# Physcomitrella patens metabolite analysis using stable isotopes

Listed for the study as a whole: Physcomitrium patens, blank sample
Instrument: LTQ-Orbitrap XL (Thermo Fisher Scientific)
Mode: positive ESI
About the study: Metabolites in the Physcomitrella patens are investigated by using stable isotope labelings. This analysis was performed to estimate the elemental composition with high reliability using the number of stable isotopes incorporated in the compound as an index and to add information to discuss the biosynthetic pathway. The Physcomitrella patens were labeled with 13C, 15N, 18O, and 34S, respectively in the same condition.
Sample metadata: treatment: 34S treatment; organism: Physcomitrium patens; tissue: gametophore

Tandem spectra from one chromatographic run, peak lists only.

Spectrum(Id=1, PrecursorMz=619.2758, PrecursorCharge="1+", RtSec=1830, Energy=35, peaks=[(399.3047, 2), (439.2422, 3), (456.3849, 6), (457.1791, 12), (465.2747, 3), (483.2375, 2), (574.3753, 6), (591.7285, 8), (592.3876, 20), (602.2134, 100)])

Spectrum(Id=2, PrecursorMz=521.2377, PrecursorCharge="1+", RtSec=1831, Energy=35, peaks=[(173.2054, 3), (199.1570, 3), (213.1749, 2), (255.2121, 100), (256.2084, 9), (273.1596, 11), (315.2603, 3), (477.2241, 3), (485.2245, 4), (503.2379, 11), (504.1665, 2)])

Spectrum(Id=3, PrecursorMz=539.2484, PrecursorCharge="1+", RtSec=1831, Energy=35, peaks=[(179.2061, 13), (189.1681, 37), (197.1314, 99), (207.1860, 100), (231.1033, 8), (255.1673, 6), (273.1625, 52), (291.1168, 37), (437.1473, 5), (445.0690, 10), (455.2172, 68), (495.1749, 8), (503.3517, 6), (521.1658, 25)])

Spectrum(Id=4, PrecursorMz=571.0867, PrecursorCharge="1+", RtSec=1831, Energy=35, peaks=[(287.1232, 8), (393.1429, 8), (419.1557, 100), (420.1573, 22), (435.1212, 2), (445.1418, 61), (446.1464, 13), (497.1246, 3), (553.0926, 15), (554.2518, 4), (571.0790, 11)])

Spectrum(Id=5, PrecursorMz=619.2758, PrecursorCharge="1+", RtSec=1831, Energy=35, peaks=[(398.2859, 3), (428.3016, 2), (438.2644, 5), (456.1469, 16), (464.2690, 4), (470.1472, 3), (482.2781, 2), (573.3217, 7), (590.6257, 4), (591.2327, 26), (601.2103, 100)])

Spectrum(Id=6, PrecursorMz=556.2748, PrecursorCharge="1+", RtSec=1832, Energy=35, peaks=[(369.2264, 26), (404.2482, 16), (411.3406, 6), (419.1803, 6), (420.2945, 19), (421.1345, 6), (430.2109, 21), (437.1162, 85), (512.2286, 6), (520.4301, 12), (521.1669, 18), (524.3680, 6), (538.2040, 100), (539.2057, 60)])

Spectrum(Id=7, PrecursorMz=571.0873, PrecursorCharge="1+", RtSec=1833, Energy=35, peaks=[(286.1283, 3), (287.1056, 11), (393.0836, 4), (419.1149, 100), (420.1595, 26), (421.1300, 5), (445.0728, 79), (446.1321, 22), (447.2286, 4), (497.1070, 4), (525.1646, 2), (553.1177, 19), (554.1949, 5)])

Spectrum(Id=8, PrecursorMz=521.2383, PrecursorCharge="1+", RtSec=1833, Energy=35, peaks=[(173.2235, 3), (199.1634, 4), (213.1730, 3), (255.1837, 100), (257.2234, 3), (273.2687, 14), (297.3014, 3), (315.1772, 4), (477.3395, 4), (485.1955, 4), (503.1346, 15)])

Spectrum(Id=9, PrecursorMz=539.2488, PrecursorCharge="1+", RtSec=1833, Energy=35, peaks=[(179.2014, 16), (189.1835, 37), (197.0947, 100), (207.1559, 90), (213.1571, 5), (231.0943, 8), (255.3090, 7), (273.1407, 59), (291.1614, 41), (445.0305, 9), (455.1925, 72), (495.2551, 7), (503.2310, 5), (521.1689, 25)])

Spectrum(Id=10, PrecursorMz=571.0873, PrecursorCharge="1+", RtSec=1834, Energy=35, peaks=[(286.0832, 3), (287.1236, 10), (288.1942, 6), (419.1753, 76), (420.1500, 100), (421.1579, 17), (445.1415, 51), (446.1197, 89), (447.1608, 14), (498.1951, 4), (526.1713, 3), (553.1258, 8), (554.1829, 25), (555.1910, 5)])

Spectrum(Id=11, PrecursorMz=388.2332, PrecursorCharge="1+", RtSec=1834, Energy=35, peaks=[(352.0771, 3), (370.1608, 100)])

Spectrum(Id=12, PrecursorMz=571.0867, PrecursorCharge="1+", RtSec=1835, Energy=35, peaks=[(286.1018, 2), (287.1022, 9), (393.1124, 2), (419.1265, 100), (420.1407, 26), (421.1745, 5), (445.1140, 83), (446.1167, 23), (447.1419, 4), (497.1395, 5), (553.1363, 20), (554.1442, 7)])

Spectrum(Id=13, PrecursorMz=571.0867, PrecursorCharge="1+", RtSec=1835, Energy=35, peaks=[(287.1419, 9), (288.1138, 6), (419.1397, 46), (420.1850, 100), (421.1651, 15), (445.1387, 32), (446.1323, 91), (447.1302, 14), (498.1480, 4), (526.0939, 3), (553.2941, 6), (554.1693, 21), (555.1545, 5)])

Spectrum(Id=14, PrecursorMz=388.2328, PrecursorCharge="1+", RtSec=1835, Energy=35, peaks=[(352.0863, 3), (370.1663, 100)])

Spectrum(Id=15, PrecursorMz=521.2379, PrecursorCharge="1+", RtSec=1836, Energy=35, peaks=[(197.2400, 2), (199.0913, 4), (213.2354, 3), (255.1968, 100), (257.2887, 2), (273.2306, 14), (297.2766, 3), (315.2391, 4), (459.1889, 2), (477.3795, 5), (485.2921, 5), (503.2529, 13)])

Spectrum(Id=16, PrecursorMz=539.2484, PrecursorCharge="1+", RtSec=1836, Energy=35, peaks=[(179.1789, 12), (189.1342, 40), (197.0974, 91), (207.1624, 100), (230.9980, 7), (255.2368, 6), (273.2464, 61), (291.1597, 48), (315.3135, 5), (437.0883, 6), (445.0363, 9), (455.2095, 63), (495.1807, 9), (521.2235, 31)])

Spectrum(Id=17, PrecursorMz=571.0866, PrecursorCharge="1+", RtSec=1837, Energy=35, peaks=[(286.1334, 3), (287.1208, 11), (393.2020, 2), (419.1569, 100), (420.1174, 23), (421.2324, 5), (445.1494, 89), (446.1235, 21), (447.1730, 4), (497.1959, 4), (525.1445, 2), (553.0905, 18), (554.1950, 6)])

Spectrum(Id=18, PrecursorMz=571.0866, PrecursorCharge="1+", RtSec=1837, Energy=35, peaks=[(287.1123, 11), (288.1838, 6), (418.4774, 2), (419.1159, 40), (420.1240, 100), (421.2148, 21), (445.1248, 33), (446.1562, 99), (447.2386, 20), (498.2151, 4), (526.1974, 3), (553.2646, 3), (554.1179, 26), (555.2347, 7)])

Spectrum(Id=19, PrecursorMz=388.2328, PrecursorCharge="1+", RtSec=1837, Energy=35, peaks=[(352.0483, 3), (370.1389, 100)])

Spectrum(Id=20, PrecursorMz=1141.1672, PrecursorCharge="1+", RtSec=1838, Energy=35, peaks=[(570.9077, 28), (703.2568, 18), (1015.3207, 48), (1041.0759, 33), (1050.3506, 17), (1094.4397, 100), (1098.3091, 18), (1099.2285, 27), (1104.0309, 29), (1111.9189, 51), (1119.5952, 58), (1122.5559, 46), (1123.4893, 21), (1124.1619, 33)])

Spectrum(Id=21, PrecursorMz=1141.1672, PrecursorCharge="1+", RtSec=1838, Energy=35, peaks=[(510.3330, 54), (571.2780, 61), (699.2881, 69), (835.3656, 71), (943.4376, 65), (961.6716, 57), (963.4158, 96), (979.1705, 47), (989.2853, 69), (1005.1616, 60), (1039.3225, 100), (1105.5857, 92), (1112.0793, 83), (1123.0601, 55)])

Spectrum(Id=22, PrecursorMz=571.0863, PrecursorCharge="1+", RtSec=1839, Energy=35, peaks=[(286.0159, 3), (287.0921, 11), (419.1320, 100), (420.0939, 24), (421.1929, 7), (445.1414, 96), (446.1088, 24), (447.1084, 6), (497.1364, 4), (525.0839, 2), (553.1499, 21), (554.1249, 7)])

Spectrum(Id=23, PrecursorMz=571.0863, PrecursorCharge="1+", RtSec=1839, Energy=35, peaks=[(286.1383, 3), (287.1176, 9), (288.1697, 7), (395.1714, 5), (419.0997, 55), (420.1658, 100), (421.2056, 30), (445.0761, 39), (446.1860, 90), (447.1838, 23), (498.1472, 5), (553.4249, 7), (554.1814, 23), (555.2416, 6)])

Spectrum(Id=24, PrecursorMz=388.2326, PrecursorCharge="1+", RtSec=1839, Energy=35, peaks=[(351.9868, 3), (370.1476, 100)])

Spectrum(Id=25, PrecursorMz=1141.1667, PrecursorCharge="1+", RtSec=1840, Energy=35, peaks=[(571.0928, 12), (836.1461, 10), (978.3595, 13), (987.4403, 9), (989.2604, 33), (1015.2542, 60), (1017.4218, 27), (1086.9050, 17), (1091.8492, 29), (1097.2207, 45), (1115.1355, 100), (1117.4612, 61), (1121.6997, 72), (1122.8593, 24)])

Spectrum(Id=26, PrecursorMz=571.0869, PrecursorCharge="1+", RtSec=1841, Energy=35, peaks=[(287.1208, 11), (393.1963, 3), (395.1727, 7), (419.1322, 100), (420.1605, 23), (421.1202, 27), (437.2935, 2), (445.1401, 93), (446.1597, 23), (447.1388, 15), (497.1111, 5), (525.1289, 2), (553.1019, 17), (554.1202, 6)])

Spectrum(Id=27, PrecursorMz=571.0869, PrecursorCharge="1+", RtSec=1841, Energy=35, peaks=[(287.1641, 13), (288.1467, 7), (395.1725, 31), (405.1899, 3), (419.1798, 59), (420.1716, 85), (421.1705, 100), (437.1362, 8), (445.1385, 42), (446.1065, 90), (447.1755, 63), (553.1865, 6), (554.1748, 20), (555.2237, 9)])

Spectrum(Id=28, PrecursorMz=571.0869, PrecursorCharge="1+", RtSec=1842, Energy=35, peaks=[(287.1073, 4), (395.1634, 32), (396.1819, 4), (419.1419, 5), (420.1691, 13), (421.1639, 100), (422.1922, 12), (437.1039, 9), (445.3604, 4), (446.3829, 12), (447.1152, 54), (448.1332, 8), (537.0704, 3), (555.1542, 7)])

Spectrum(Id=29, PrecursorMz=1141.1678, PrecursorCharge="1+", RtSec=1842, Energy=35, peaks=[(822.6904, 19), (989.1376, 38), (997.6078, 18), (1015.2046, 47), (1047.1490, 33), (1049.9622, 29), (1071.7063, 33), (1083.7828, 59), (1094.1759, 41), (1117.1631, 100), (1119.8870, 39), (1121.9487, 34), (1122.8424, 37), (1125.0363, 20)])

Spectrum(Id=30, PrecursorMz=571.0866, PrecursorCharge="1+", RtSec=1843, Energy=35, peaks=[(286.0971, 3), (287.0878, 13), (393.1598, 3), (395.1760, 24), (419.1346, 100), (420.1241, 25), (421.1442, 77), (437.1504, 6), (445.1031, 85), (446.1443, 25), (447.1550, 41), (497.2238, 5), (553.1138, 19), (554.2014, 6)])

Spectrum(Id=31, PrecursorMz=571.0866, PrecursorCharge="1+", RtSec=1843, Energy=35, peaks=[(287.1225, 3), (395.1190, 33), (396.1099, 4), (405.1080, 4), (419.1597, 3), (420.4841, 13), (421.1998, 100), (422.1898, 12), (437.1611, 9), (446.3622, 8), (447.1589, 60), (448.0728, 8), (537.1509, 4), (555.1580, 7)])

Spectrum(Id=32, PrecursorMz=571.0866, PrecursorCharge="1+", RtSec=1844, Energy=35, peaks=[(287.1439, 8), (395.1000, 39), (405.1316, 5), (419.1328, 41), (420.3214, 45), (421.1732, 100), (437.1525, 10), (445.1556, 31), (446.1245, 34), (447.1787, 68), (537.1748, 4), (553.1570, 6), (554.1350, 10), (555.2011, 6)])

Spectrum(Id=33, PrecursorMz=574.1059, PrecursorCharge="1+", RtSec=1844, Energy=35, peaks=[(395.2023, 16), (396.1937, 29), (397.2263, 4), (406.2047, 4), (421.3004, 52), (422.1797, 100), (423.1111, 13), (437.1649, 5), (438.1144, 8), (447.2712, 25), (448.1419, 62), (449.0794, 9), (538.1197, 6), (556.1740, 8)])

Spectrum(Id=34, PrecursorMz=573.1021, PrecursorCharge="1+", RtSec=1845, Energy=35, peaks=[(287.1383, 6), (395.1349, 31), (396.2236, 8), (419.2090, 42), (420.3021, 17), (421.1362, 100), (422.2151, 26), (437.0745, 7), (445.2098, 31), (446.3522, 17), (447.1617, 57), (448.1459, 14), (553.1523, 8), (571.1888, 63)])

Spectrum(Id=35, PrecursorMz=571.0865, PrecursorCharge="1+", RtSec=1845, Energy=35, peaks=[(286.1129, 2), (287.0936, 8), (393.2014, 3), (419.1196, 100), (420.1995, 21), (445.1428, 83), (446.0979, 20), (497.1608, 4), (525.0910, 2), (553.1002, 18), (554.1029, 5)])

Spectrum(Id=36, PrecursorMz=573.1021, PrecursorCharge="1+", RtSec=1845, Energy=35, peaks=[(395.1453, 23), (396.1248, 31), (397.2236, 3), (406.1246, 3), (421.1871, 57), (422.1839, 100), (423.1854, 8), (437.1318, 5), (438.1316, 6), (447.1487, 30), (448.0991, 55), (449.0886, 6), (538.1014, 4), (556.1773, 6)])

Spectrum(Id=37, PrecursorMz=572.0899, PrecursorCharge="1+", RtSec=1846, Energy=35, peaks=[(287.1488, 5), (395.1740, 34), (405.1391, 3), (419.1674, 21), (420.1708, 23), (421.1525, 100), (437.0510, 8), (445.1418, 18), (446.1203, 19), (447.1467, 61), (537.0788, 4), (553.2497, 3), (554.1156, 5), (555.2587, 5)])

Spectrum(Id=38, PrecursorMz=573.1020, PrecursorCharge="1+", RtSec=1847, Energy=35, peaks=[(287.0878, 8), (395.0743, 37), (396.0948, 7), (419.0834, 32), (420.3560, 19), (421.2163, 100), (422.1654, 23), (437.2271, 6), (445.1099, 29), (446.2653, 14), (447.1545, 58), (448.1069, 14), (553.1356, 5), (571.1140, 56)])

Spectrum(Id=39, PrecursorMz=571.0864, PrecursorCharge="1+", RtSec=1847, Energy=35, peaks=[(287.0706, 10), (393.2182, 2), (410.2994, 3), (419.1270, 100), (420.1638, 21), (445.1161, 79), (446.0995, 20), (497.1698, 4), (525.1281, 3), (553.1326, 19), (554.1784, 6)])

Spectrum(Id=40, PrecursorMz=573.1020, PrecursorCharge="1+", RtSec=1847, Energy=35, peaks=[(395.1767, 18), (396.1762, 31), (397.2575, 3), (406.1613, 4), (421.1495, 46), (422.1803, 100), (423.1912, 10), (437.0764, 4), (438.1760, 6), (447.0891, 23), (448.1064, 59), (449.2058, 7), (538.0991, 5), (556.1242, 7)])

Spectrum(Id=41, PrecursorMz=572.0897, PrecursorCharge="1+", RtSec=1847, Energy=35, peaks=[(287.0338, 4), (395.1130, 36), (405.2148, 4), (410.2950, 4), (419.1378, 11), (420.1138, 23), (421.1642, 100), (437.2001, 5), (445.1481, 9), (446.1671, 19), (447.1293, 57), (537.1678, 4), (554.1745, 6), (555.2120, 5)])

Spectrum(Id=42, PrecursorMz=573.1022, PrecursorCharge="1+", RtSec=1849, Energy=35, peaks=[(287.1772, 6), (395.1381, 36), (396.2148, 8), (410.2465, 8), (419.1157, 41), (420.3780, 21), (421.2115, 100), (422.1849, 23), (445.1341, 35), (446.3322, 17), (447.1236, 55), (448.1068, 16), (553.1630, 7), (571.1096, 64)])

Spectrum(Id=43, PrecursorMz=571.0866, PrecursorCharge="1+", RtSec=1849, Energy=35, peaks=[(286.1099, 2), (287.0914, 10), (393.1805, 3), (409.2623, 4), (410.3623, 9), (419.1772, 100), (420.1938, 19), (445.1241, 80), (446.1804, 18), (497.0955, 3), (553.0693, 19), (554.1979, 6)])

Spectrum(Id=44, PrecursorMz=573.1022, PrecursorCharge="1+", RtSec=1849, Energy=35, peaks=[(287.1688, 3), (395.2329, 16), (396.1285, 30), (397.1236, 3), (406.1659, 2), (421.1509, 44), (422.1890, 100), (423.1608, 10), (438.2522, 6), (447.1464, 22), (448.1227, 64), (449.1951, 7), (538.1362, 4), (556.2076, 6)])

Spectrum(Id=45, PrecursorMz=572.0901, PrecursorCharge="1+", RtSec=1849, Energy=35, peaks=[(287.1365, 7), (395.1733, 35), (409.2822, 5), (410.2204, 12), (419.1025, 24), (420.1150, 30), (421.1935, 100), (437.2125, 4), (445.0588, 16), (446.1713, 27), (447.1809, 56), (553.1946, 4), (554.1301, 9), (555.1239, 6)])

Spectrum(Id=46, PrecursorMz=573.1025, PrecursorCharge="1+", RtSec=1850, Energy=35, peaks=[(287.0661, 8), (395.1052, 30), (396.1669, 8), (410.2794, 14), (419.1569, 43), (420.2953, 22), (421.1799, 100), (422.1633, 23), (445.2010, 36), (446.3995, 21), (447.1400, 53), (448.1315, 14), (553.2108, 9), (571.1481, 73)])

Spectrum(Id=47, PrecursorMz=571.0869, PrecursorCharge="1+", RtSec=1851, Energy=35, peaks=[(287.1579, 10), (393.1782, 4), (409.2441, 7), (410.3578, 16), (419.1865, 100), (420.1420, 21), (445.1651, 82), (446.1429, 20), (497.1837, 4), (525.1600, 3), (553.1243, 20), (554.2477, 6)])

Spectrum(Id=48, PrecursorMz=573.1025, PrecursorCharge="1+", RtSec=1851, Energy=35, peaks=[(395.1534, 26), (396.1292, 32), (405.1824, 3), (406.1030, 3), (421.1449, 61), (422.1404, 100), (423.2031, 9), (438.0889, 5), (447.1492, 33), (448.1130, 60), (449.0877, 7), (538.1392, 3), (555.3563, 3), (556.1633, 6)])

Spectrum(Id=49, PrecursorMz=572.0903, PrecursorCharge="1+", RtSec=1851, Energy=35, peaks=[(287.1420, 7), (395.1429, 36), (409.1979, 8), (410.2617, 27), (411.3596, 8), (419.1688, 34), (420.2999, 52), (421.1818, 100), (445.0895, 22), (446.1563, 38), (447.1493, 63), (553.1737, 6), (554.1180, 9), (555.1390, 8)])

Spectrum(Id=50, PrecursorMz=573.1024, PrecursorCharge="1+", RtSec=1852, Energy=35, peaks=[(287.1715, 7), (395.1066, 31), (396.1964, 7), (410.2971, 15), (419.1445, 35), (420.2903, 18), (421.1905, 100), (422.1359, 25), (445.0957, 33), (446.1676, 15), (447.1605, 52), (448.0811, 15), (553.1154, 7), (571.1667, 70)])

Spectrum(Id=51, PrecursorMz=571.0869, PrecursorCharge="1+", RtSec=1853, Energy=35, peaks=[(287.0961, 10), (393.1788, 3), (409.2645, 6), (410.2280, 16), (419.0917, 100), (420.1083, 23), (445.1271, 81), (446.1383, 20), (497.1833, 4), (525.1921, 3), (553.1148, 21), (554.2021, 5)])

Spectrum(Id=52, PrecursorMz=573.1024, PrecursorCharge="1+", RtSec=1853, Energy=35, peaks=[(395.1500, 14), (396.2399, 25), (406.2629, 3), (421.1444, 42), (422.1838, 100), (423.2213, 5), (430.1847, 2), (447.1057, 22), (448.0890, 59), (449.1558, 4), (538.1386, 3), (556.1857, 5)])

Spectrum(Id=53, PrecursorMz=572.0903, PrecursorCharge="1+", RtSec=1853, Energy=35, peaks=[(287.1387, 6), (395.1120, 35), (409.2609, 8), (410.2339, 23), (411.3498, 7), (419.1248, 37), (420.2620, 54), (421.1996, 100), (445.0878, 25), (446.1093, 36), (447.1648, 67), (553.1368, 8), (554.1123, 11), (555.1942, 9)])

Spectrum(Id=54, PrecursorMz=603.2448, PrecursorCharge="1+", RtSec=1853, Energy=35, peaks=[(571.1462, 100), (585.1420, 6)])

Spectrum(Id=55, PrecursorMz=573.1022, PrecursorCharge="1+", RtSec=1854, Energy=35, peaks=[(287.1495, 4), (395.1530, 27), (396.1211, 6), (410.2405, 7), (419.1113, 24), (421.0746, 100), (422.0972, 22), (445.1148, 22), (446.1425, 8), (447.1609, 53), (448.1251, 15), (553.2206, 5), (555.1003, 4), (571.1262, 44)])

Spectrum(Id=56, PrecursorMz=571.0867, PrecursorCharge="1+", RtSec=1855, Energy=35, peaks=[(286.1879, 3), (287.0594, 8), (393.1752, 3), (409.2404, 4), (410.2493, 10), (419.1254, 100), (420.1818, 22), (445.0885, 73), (446.1681, 18), (497.2287, 3), (525.2068, 2), (553.1682, 18), (554.1717, 5)])

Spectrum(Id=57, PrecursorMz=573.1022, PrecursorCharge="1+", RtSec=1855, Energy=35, peaks=[(395.1581, 15), (396.1638, 25), (421.1435, 46), (422.1744, 100), (423.1532, 3), (430.1962, 3), (447.1511, 23), (448.1309, 55), (449.2592, 3), (538.0739, 2), (556.2062, 5)])

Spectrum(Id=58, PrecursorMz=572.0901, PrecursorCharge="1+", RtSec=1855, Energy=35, peaks=[(287.1568, 7), (288.0923, 4), (395.1655, 29), (409.2509, 6), (410.2737, 18), (419.1339, 54), (420.1189, 46), (421.1978, 100), (445.1547, 38), (446.1495, 40), (447.1531, 57), (553.1652, 8), (554.1502, 12), (555.2416, 8)])

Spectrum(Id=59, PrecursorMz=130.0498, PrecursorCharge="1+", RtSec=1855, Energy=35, peaks=[(83.9755, 100), (102.0885, 2)])

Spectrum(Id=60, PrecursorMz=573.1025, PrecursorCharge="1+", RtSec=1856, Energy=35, peaks=[(395.1396, 29), (396.1758, 6), (419.1989, 26), (420.3499, 12), (421.1779, 100), (422.1738, 22), (429.1337, 5), (445.1448, 20), (446.2730, 10), (447.1575, 54), (448.1070, 15), (553.1420, 5), (555.1754, 5), (571.1492, 39)])

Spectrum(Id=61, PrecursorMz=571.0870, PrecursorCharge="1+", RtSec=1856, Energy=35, peaks=[(286.2133, 3), (287.1312, 8), (393.1667, 4), (409.2026, 2), (410.3488, 6), (419.1462, 100), (420.1755, 21), (445.1559, 80), (446.0974, 20), (497.1351, 3), (553.1667, 20), (554.2303, 6)])

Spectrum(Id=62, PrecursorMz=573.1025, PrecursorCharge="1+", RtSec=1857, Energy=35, peaks=[(395.1384, 17), (396.2109, 25), (406.2392, 2), (421.2112, 51), (422.1716, 100), (423.1987, 3), (430.1082, 3), (447.0947, 27), (448.1561, 60), (555.4680, 3), (556.2171, 5)])

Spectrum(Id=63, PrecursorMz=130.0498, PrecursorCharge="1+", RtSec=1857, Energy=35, peaks=[(84.0208, 100), (101.9889, 3)])

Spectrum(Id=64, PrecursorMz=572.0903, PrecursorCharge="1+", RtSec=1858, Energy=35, peaks=[(287.1202, 13), (393.2042, 7), (395.1644, 28), (405.0681, 5), (410.2841, 13), (419.1619, 99), (420.1807, 64), (421.1564, 100), (445.1473, 74), (446.1342, 53), (447.1224, 62), (553.1611, 14), (554.1111, 15), (555.1791, 8)])

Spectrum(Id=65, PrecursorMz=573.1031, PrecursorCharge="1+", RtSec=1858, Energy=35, peaks=[(271.2639, 4), (395.1249, 29), (396.2388, 5), (419.1214, 28), (420.2813, 13), (421.1945, 100), (422.1671, 22), (445.1271, 23), (446.0837, 9), (447.1551, 54), (448.1038, 13), (553.1201, 4), (555.1311, 5), (571.1429, 45)])

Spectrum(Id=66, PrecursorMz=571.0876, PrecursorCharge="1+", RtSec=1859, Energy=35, peaks=[(286.0950, 2), (287.1423, 10), (393.1425, 5), (410.3401, 4), (419.1151, 100), (420.1255, 22), (445.0953, 82), (446.1367, 20), (497.1472, 4), (525.1049, 2), (553.1584, 18), (554.1268, 6)])

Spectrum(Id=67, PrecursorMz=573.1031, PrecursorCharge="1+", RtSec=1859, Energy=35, peaks=[(395.1376, 20), (396.1378, 26), (406.1618, 2), (421.1872, 58), (422.1523, 100), (423.1718, 3), (430.2009, 3), (447.1415, 30), (448.1396, 61), (449.0911, 2), (556.1799, 7)])

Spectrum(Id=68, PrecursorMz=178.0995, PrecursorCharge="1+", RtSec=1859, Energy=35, peaks=[(67.0694, 2), (69.0233, 7), (81.0267, 3), (83.0265, 18), (86.1066, 3), (88.0807, 6), (97.0007, 72), (100.0878, 7), (107.1090, 10), (124.9995, 100), (142.1206, 33), (160.0738, 3)])

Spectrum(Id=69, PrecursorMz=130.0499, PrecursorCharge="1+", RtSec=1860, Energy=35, peaks=[(83.9981, 100), (102.0568, 3)])

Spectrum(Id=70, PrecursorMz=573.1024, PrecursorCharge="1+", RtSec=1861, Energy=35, peaks=[(271.2907, 24), (395.1146, 32), (396.2189, 6), (419.1485, 39), (420.0850, 16), (421.1949, 100), (422.2139, 21), (445.1439, 30), (446.3197, 17), (447.1027, 53), (448.1185, 15), (553.2014, 7), (555.0884, 5), (571.0894, 64)])

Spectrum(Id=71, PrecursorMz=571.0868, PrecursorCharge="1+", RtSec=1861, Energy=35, peaks=[(286.2153, 2), (287.1172, 8), (393.1843, 5), (410.3033, 2), (419.1398, 100), (420.1697, 22), (445.1147, 79), (446.1478, 17), (497.1381, 3), (525.1124, 2), (553.1190, 19), (554.1289, 5)])

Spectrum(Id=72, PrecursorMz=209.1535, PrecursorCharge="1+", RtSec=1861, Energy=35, peaks=[(109.1389, 41), (123.1367, 9), (135.0937, 15), (152.9292, 18), (173.1940, 6), (191.1660, 100), (192.9656, 41)])

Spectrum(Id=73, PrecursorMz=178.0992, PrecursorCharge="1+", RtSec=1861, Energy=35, peaks=[(54.9580, 5), (68.9704, 6), (83.0142, 21), (85.9785, 4), (88.1083, 7), (97.0580, 77), (100.0497, 9), (107.1173, 12), (124.9993, 100), (132.0686, 2), (142.0790, 37), (150.1443, 3), (160.0840, 5)])

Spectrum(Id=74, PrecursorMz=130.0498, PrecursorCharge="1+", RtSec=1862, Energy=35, peaks=[(84.0008, 100), (102.0848, 2)])

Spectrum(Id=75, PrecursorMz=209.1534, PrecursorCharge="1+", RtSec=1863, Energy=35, peaks=[(109.0433, 37), (123.0896, 7), (135.0941, 13), (152.9297, 12), (173.1585, 7), (191.1102, 100), (193.0895, 4)])

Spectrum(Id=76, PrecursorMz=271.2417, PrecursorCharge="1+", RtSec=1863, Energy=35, peaks=[(95.0438, 15), (109.1469, 37), (119.0693, 22), (121.1264, 19), (135.1557, 21), (161.1800, 36), (163.1620, 18), (175.1334, 52), (187.2379, 22), (189.1834, 20), (201.1522, 44), (215.1934, 100), (229.1914, 53), (243.0457, 21)])

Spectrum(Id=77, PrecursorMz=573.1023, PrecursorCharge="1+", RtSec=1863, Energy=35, peaks=[(248.9644, 2), (271.2371, 31), (395.1882, 29), (419.1692, 4), (420.2424, 14), (421.1683, 100), (422.1830, 3), (429.1489, 2), (445.0750, 2), (446.1417, 9), (447.1694, 58), (554.1382, 3), (555.2236, 5)])

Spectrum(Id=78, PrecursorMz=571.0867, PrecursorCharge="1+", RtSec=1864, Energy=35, peaks=[(287.1240, 8), (393.0828, 4), (419.1508, 100), (420.1476, 25), (445.1174, 80), (446.1252, 20), (497.2045, 4), (543.1331, 3), (553.1520, 16), (554.1569, 5)])

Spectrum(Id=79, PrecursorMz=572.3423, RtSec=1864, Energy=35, peaks=[(248.9396, 4), (271.2984, 67), (287.1547, 3), (395.1251, 27), (405.1521, 2), (419.1336, 8), (420.1609, 26), (421.1545, 100), (445.1055, 7), (446.1335, 24), (447.2096, 61), (537.2253, 2), (554.2083, 7), (555.1942, 4)])

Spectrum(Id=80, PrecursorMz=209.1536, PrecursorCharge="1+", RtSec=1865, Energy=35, peaks=[(109.0272, 38), (123.0408, 7), (135.1195, 15), (152.9450, 13), (191.0964, 100), (192.1558, 4), (193.0403, 6)])

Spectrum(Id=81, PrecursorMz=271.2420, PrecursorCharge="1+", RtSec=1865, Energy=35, peaks=[(109.0635, 35), (119.1388, 19), (121.0448, 18), (135.0825, 23), (149.1849, 20), (161.1612, 37), (163.1785, 20), (175.1530, 48), (187.2244, 25), (189.2045, 20), (201.1278, 44), (215.2019, 100), (229.1674, 56), (243.2405, 20)])

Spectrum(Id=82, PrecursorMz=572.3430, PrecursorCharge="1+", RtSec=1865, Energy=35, peaks=[(249.0472, 4), (271.2588, 84), (287.1531, 3), (395.1898, 24), (419.1412, 9), (420.1328, 32), (421.1536, 100), (429.2774, 2), (445.2625, 7), (446.2035, 27), (447.1366, 55), (553.5634, 2), (554.1689, 9), (555.1622, 7)])

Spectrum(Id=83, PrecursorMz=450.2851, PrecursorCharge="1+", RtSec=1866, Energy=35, peaks=[(285.3347, 4), (432.1793, 100)])

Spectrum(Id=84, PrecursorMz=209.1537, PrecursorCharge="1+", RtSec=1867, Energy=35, peaks=[(109.0501, 39), (123.1401, 6), (135.0947, 15), (152.9181, 12), (173.1213, 7), (191.1268, 100), (192.1186, 5), (193.0163, 5)])

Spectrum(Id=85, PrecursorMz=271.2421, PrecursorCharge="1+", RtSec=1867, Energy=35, peaks=[(109.0530, 43), (119.1403, 17), (121.0872, 18), (135.0614, 24), (147.1520, 19), (149.1532, 22), (161.1575, 40), (163.1501, 19), (175.1273, 53), (187.2363, 23), (201.2402, 42), (215.1368, 100), (229.1979, 57), (243.0966, 23)])

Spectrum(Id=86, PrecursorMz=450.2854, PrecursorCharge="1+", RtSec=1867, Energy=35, peaks=[(285.2964, 3), (432.2086, 100)])

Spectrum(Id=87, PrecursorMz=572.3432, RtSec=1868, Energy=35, peaks=[(248.9953, 5), (271.2417, 76), (287.1808, 4), (288.1464, 2), (394.4406, 4), (395.2014, 25), (419.2975, 15), (420.1560, 32), (421.1714, 100), (445.2747, 9), (446.1284, 26), (447.1139, 57), (554.0892, 10), (555.1214, 6)])

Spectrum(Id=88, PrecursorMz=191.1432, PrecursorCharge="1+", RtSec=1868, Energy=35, peaks=[(95.0418, 4), (97.0977, 4), (107.1390, 7), (109.0646, 46), (121.1140, 24), (123.1647, 9), (131.0591, 12), (133.1234, 10), (135.0711, 41), (145.1476, 5), (147.0813, 18), (149.1568, 21), (163.1392, 7), (173.0979, 100)])

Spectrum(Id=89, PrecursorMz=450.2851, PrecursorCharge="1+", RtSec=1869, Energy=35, peaks=[(285.2178, 5), (432.1751, 100), (433.2932, 13)])

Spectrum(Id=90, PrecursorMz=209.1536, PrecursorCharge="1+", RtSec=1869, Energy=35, peaks=[(109.0498, 43), (123.1059, 8), (135.0448, 15), (153.0345, 18), (173.1691, 7), (191.1067, 100), (192.9540, 30)])

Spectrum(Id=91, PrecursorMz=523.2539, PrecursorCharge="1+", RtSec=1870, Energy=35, peaks=[(239.3012, 10), (257.0763, 100), (275.2967, 29), (343.1133, 29), (441.9987, 20), (443.2071, 10), (478.6662, 11), (479.4318, 11), (486.4930, 13), (487.2939, 23), (502.0677, 16), (504.3620, 29), (505.3379, 70), (514.0140, 28)])
